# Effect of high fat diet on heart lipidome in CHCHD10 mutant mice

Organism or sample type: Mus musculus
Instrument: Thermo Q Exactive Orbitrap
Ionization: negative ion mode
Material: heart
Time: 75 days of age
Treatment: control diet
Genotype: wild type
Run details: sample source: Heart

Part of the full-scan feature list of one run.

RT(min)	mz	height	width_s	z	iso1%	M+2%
27.40	306.9197	6.8e4	11	-	-	-
27.40	661.9910	6.3e4	7	-	-	-
27.40	571.8696	6.0e4	9	-	-	-
27.40	374.9072	5.7e4	10	-	-	-
27.40	729.9788	5.5e4	7	-	-	-
27.40	799.8242	5.4e4	7	-	-	-
27.40	639.8579	5.3e4	7	-	-	-
27.40	580.8677	4.9e4	7	-	-	-
27.40	238.9324	4.6e4	11	-	-	-
27.40	797.9668	4.5e4	7	-	-	-
27.40	512.8793	4.5e4	9	-	-	-
27.40	707.8458	4.1e4	7	-	-	-
27.42	792.8621	4.6e5	6	1	12	-
27.42	860.8499	2.9e5	6	1	15	-
27.42	928.8376	2.1e5	5	1	11	-
27.42	235.9264	2.1e5	7	1	23	-
27.42	249.9786	1.8e5	9	-	-	-
27.42	996.8254	1.2e5	6	-	-	-
27.42	439.8893	1.1e5	7	-	-	-
27.42	507.8767	1.1e5	6	-	-	-
27.42	877.8388	1.0e5	7	-	-	-
27.42	643.8520	1.0e5	5	-	-	-
27.42	575.8646	9.9e4	5	-	-	-
27.42	782.8342	9.2e4	10	-	-	-
27.42	371.9015	9.0e4	6	-	-	-
27.42	850.8221	8.1e4	10	-	-	-
27.42	825.8263	7.9e4	7	-	-	-
27.42	711.8393	7.6e4	5	-	-	-
27.42	1064.8127	6.5e4	6	-	-	-
27.42	779.8277	5.9e4	5	-	-	-
27.42	786.8446	4.3e4	5	-	-	-
27.44	604.8731	5.2e5	7	-	-	-
27.44	536.8853	4.4e5	7	-	-	-
27.44	672.8610	4.2e5	9	-	-	-
27.44	740.8484	3.6e5	9	-	-	-
27.44	808.8364	2.7e5	7	-	-	-
27.44	876.8239	2.0e5	7	-	-	-
27.44	944.8116	1.3e5	7	1	52	-
27.44	824.8099	9.5e4	6	-	-	-
27.44	332.9226	9.3e4	10	-	-	-
27.44	757.8389	9.0e4	7	-	-	-
27.44	689.8514	8.9e4	9	-	-	-
27.44	1012.8002	8.3e4	5	1	66	-
27.44	582.8818	7.9e4	7	-	-	-
27.44	650.8691	7.3e4	6	-	-	-
27.44	446.9069	6.4e4	10	-	-	-
27.44	960.7861	6.2e4	6	-	-	-
27.44	918.8107	5.3e4	9	1	34	33
27.44	1080.7885	5.2e4	7	1	80	-
27.44	617.8529	5.1e4	9	-	-	-
27.44	961.8016	4.9e4	7	-	-	-
27.44	718.8567	4.7e4	6	-	-	-
27.44	594.8434	4.3e4	5	-	-	-
27.44	600.8548	4.1e4	7	-	-	-
27.46	468.8976	2.6e5	10	1	6	-
27.46	400.9101	1.3e5	10	-	-	-
27.46	688.8351	1.1e5	7	-	-	-
27.46	620.8471	1.1e5	9	-	-	-
27.46	621.8639	1.1e5	10	-	-	-
27.46	756.8219	1.1e5	7	-	-	-
27.46	514.8944	1.1e5	9	-	-	-
27.46	892.7997	8.3e4	7	1	74	-
27.46	553.8758	8.3e4	11	-	-	-
27.46	552.8592	7.3e4	10	-	-	-
27.46	378.9192	7.3e4	9	-	-	-
27.46	730.8235	6.9e4	6	-	-	-
27.46	866.8016	6.2e4	10	-	-	-
27.46	934.7906	6.1e4	9	1	44	-
27.46	396.8917	5.4e4	12	-	-	-
27.46	485.8884	5.0e4	15	-	-	-
27.46	630.8878	5.0e4	13	-	-	-
27.46	834.8498	5.0e4	10	-	-	-
27.46	484.8717	4.6e4	9	-	-	-
27.48	624.8697	7.3e4	9	-	-	-
27.48	698.8747	6.4e4	12	-	-	-
27.48	798.8115	6.4e4	10	-	-	-
27.48	692.8575	6.2e4	6	-	-	-
27.48	766.8611	5.6e4	10	-	-	-
27.48	882.7777	4.7e4	9	1	42	-
27.50	594.8578	5.7e4	7	-	-	-
27.50	746.8052	5.5e4	7	-	-	-
27.50	662.8425	5.4e4	6	-	-	-
27.50	458.8806	5.1e4	11	-	-	-
27.50	556.8821	4.9e4	10	-	-	-
27.50	390.8922	4.8e4	12	-	-	-
27.52	526.8702	5.9e4	9	-	-	-
27.52	322.9051	5.6e4	12	1	17	-
27.52	254.9175	4.7e4	12	-	-	-
27.54	885.5527	2.1e5	6	1	59	19
27.54	790.5414	1.6e5	7	1	47	25
27.54	878.5947	1.4e5	7	1	60	27
27.54	804.5786	1.2e5	7	1	40	19
27.54	854.5945	1.2e5	7	1	50	18
27.54	766.5416	1.1e5	7	1	49	12
27.54	746.5158	9.0e4	6	-	-	-
27.54	762.5102	8.5e4	6	1	56	-
27.54	747.5207	8.2e4	6	1	35	-
27.54	832.6102	7.8e4	7	1	52	-
27.54	788.5223	6.1e4	7	1	50	-
27.54	609.5596	5.5e4	7	1	39	-
27.54	830.5951	5.4e4	7	1	53	-
27.54	581.5280	5.2e4	6	1	50	-
27.54	835.5356	4.5e4	11	-	-	-
27.54	764.5250	4.2e4	7	1	59	-
27.56	850.5631	1.8e5	7	1	54	-
27.56	826.5634	9.8e4	6	1	50	-
27.56	802.5631	6.1e4	7	1	45	-
27.56	626.5496	5.6e4	7	-	-	-
27.58	231.9322	2.2e5	5	-	-	-
27.58	592.5308	4.5e4	9	-	-	-
27.71	310.9318	4.8e4	90	-	-	-
27.73	354.0622	7.1e4	24	1	13	-
27.75	346.0566	1.6e5	44	1	11	-
27.75	347.0407	7.5e4	82	-	-	-
27.98	834.5320	7.3e4	46	-	-	-
28.82	242.9440	6.4e4	88	-	-	-
28.87	372.9023	6.3e4	61	-	-	-
28.91	434.8728	5.9e4	53	-	-	-
28.97	476.8612	5.5e4	52	-	-	-
28.99	321.9048	5.3e4	58	-	-	-
29.03	304.9147	2.6e5	61	-	-	-
29.05	544.8488	4.2e4	54	-	-	-
